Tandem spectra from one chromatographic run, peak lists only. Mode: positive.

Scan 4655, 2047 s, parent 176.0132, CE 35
117.8878:7 119.1271:9 130.0658:7 132.9074:4 134.9737:38 147.9385:14 152.9875:11 157.9816:100 158.9311:4 161.9413:5 166.8110:5

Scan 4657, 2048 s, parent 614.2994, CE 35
219.0195:14 393.4053:13 421.0607:6 464.2440:28 516.0038:11 525.5013:34 541.9262:26 547.0270:11 567.8043:97 568.8176:78 570.7651:34 572.7207:15 595.9391:100 600.9044:43

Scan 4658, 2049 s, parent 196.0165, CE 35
81.0425:2 133.1010:5 138.0497:100 139.0478:20 152.1136:5 154.9223:74 159.9423:2 161.1000:2 162.9406:4 172.8794:4 178.0855:9

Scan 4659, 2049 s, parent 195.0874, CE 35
89.0249:11 110.0926:2 133.0325:14 138.0602:100 151.0371:6 153.8620:5 177.1079:13

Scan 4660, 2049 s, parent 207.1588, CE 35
88.9804:21 100.9988:3 119.1517:2 133.0547:43 145.0103:23 147.0608:3 151.0899:100 161.0313:4 189.0958:14

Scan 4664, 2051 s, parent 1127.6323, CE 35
895.8157:100 1085.7686:35 1110.6416:73

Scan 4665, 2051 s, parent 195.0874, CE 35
89.0283:12 110.0927:3 132.9876:11 138.0246:100 151.1912:9 153.9715:4 177.0515:12

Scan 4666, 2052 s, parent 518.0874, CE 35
301.2252:13 311.0393:32 357.0160:20 422.1878:10 430.8878:9 439.9763:16 459.1821:17 470.6924:56 473.2896:15 474.8539:24 477.0322:32 488.0637:36 499.8842:100 503.2841:30

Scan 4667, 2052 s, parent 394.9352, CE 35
201.1831:10 255.2177:15 259.1809:21 265.1161:12 293.1443:10 335.2027:22 339.2856:20 353.9341:28 356.9836:12 358.8247:29 373.7230:14 376.7343:100 377.3619:41 379.2070:16

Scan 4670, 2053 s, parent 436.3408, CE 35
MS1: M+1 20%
148.8456:5 260.0236:2 330.2147:3 390.9814:100 394.9276:3 417.6945:4 418.4275:3

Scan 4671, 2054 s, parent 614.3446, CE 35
412.4449:49 485.2827:37 526.4760:42 552.2083:20 567.8104:27 578.8751:22 579.8185:26 585.3080:31 586.5850:100 587.3517:52 591.0139:25 595.7990:35 599.6439:23 614.3361:23

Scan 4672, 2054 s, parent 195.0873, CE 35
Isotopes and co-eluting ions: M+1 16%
88.9714:13 110.0049:3 133.0434:12 138.0107:100 151.0720:7 154.0076:4 163.0756:3 177.0000:13

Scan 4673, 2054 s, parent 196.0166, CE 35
83.9557:3 89.0148:7 90.1056:3 110.0357:4 133.1130:6 137.9726:100 139.1042:19 151.0042:4 151.8909:7 154.9369:75 178.2209:6 180.1622:2

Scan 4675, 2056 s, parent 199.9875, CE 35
158.8398:100

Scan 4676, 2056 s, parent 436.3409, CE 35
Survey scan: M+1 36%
148.9922:3 390.1636:10 391.1852:100 394.6789:5

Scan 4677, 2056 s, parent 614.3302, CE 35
287.0155:24 499.7634:17 555.3083:46 569.6674:84 570.7182:79 572.8221:15 574.8729:31 583.8130:23 586.9822:28 588.2960:53 591.2606:47 595.5784:100 596.2422:41 597.4335:57

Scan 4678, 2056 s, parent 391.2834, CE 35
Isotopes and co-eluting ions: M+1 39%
140.8603:4 148.9562:100 150.0158:35 167.1220:19 253.1321:6 266.9908:3 279.9268:36 321.9796:5 351.1038:5 369.0124:10 374.2253:10 377.9537:8 380.3410:7 384.8467:4

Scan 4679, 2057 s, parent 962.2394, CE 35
808.9473:88 859.5010:25 888.1238:41 899.0117:35 900.8138:43 918.6104:19 919.9874:52 920.5956:78 934.8397:9 944.6229:100

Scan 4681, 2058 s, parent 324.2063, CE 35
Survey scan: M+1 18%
212.1266:3 268.1760:100

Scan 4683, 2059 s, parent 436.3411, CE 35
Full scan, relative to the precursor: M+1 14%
390.3394:15 391.0229:100 418.2172:7 423.9131:2

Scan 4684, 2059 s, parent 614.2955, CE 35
302.9802:27 460.8337:14 540.0423:31 540.8619:19 544.7637:51 551.4433:15 561.3154:32 567.4001:26 568.0412:19 570.0095:52 572.5626:65 580.0262:26 590.6506:17 596.2156:100

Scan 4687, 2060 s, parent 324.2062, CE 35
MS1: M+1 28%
212.1460:4 268.2019:100

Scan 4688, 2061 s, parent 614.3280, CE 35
343.3038:10 433.6541:16 456.4809:9 480.5228:20 564.8105:28 567.8533:25 569.9497:14 572.8450:21 573.9782:22 582.1576:14 592.0622:10 593.1406:15 595.6180:92 596.7364:100

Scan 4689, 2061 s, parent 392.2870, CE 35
148.9410:100 150.0356:39 167.0181:32 167.9169:9 278.9648:20 279.9569:33 314.8848:6 329.2817:7 346.3990:7 347.3686:7 350.9904:20 371.0339:8 373.9946:28 375.1924:12

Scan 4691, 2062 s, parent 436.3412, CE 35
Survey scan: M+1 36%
228.1145:5 264.0523:5 266.0555:4 280.2211:3 283.1507:6 363.7729:4 391.1056:46 392.1946:100 393.9600:10 396.1439:5 408.7917:5 416.1686:5 419.3972:18 419.9995:4

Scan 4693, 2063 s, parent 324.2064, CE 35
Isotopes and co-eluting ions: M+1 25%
212.1085:4 268.1642:100

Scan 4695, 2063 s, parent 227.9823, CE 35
186.9747:100

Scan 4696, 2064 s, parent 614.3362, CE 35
175.1108:33 322.9559:24 418.9705:75 484.9439:27 515.6556:30 530.9315:23 548.0043:47 567.8710:73 569.9109:15 586.2286:15 595.5569:100 596.3997:81 597.0475:46 597.6566:34

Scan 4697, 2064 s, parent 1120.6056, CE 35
683.1763:51 775.9871:33 778.0901:17 790.2366:7 878.1478:9 990.2219:100

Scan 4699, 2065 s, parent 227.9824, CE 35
186.9478:100

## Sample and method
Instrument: LTQ-FT (Thermo Fisher Scientific)
This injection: a blank or control run
Data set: LC-MS analysis of parsley
Accession: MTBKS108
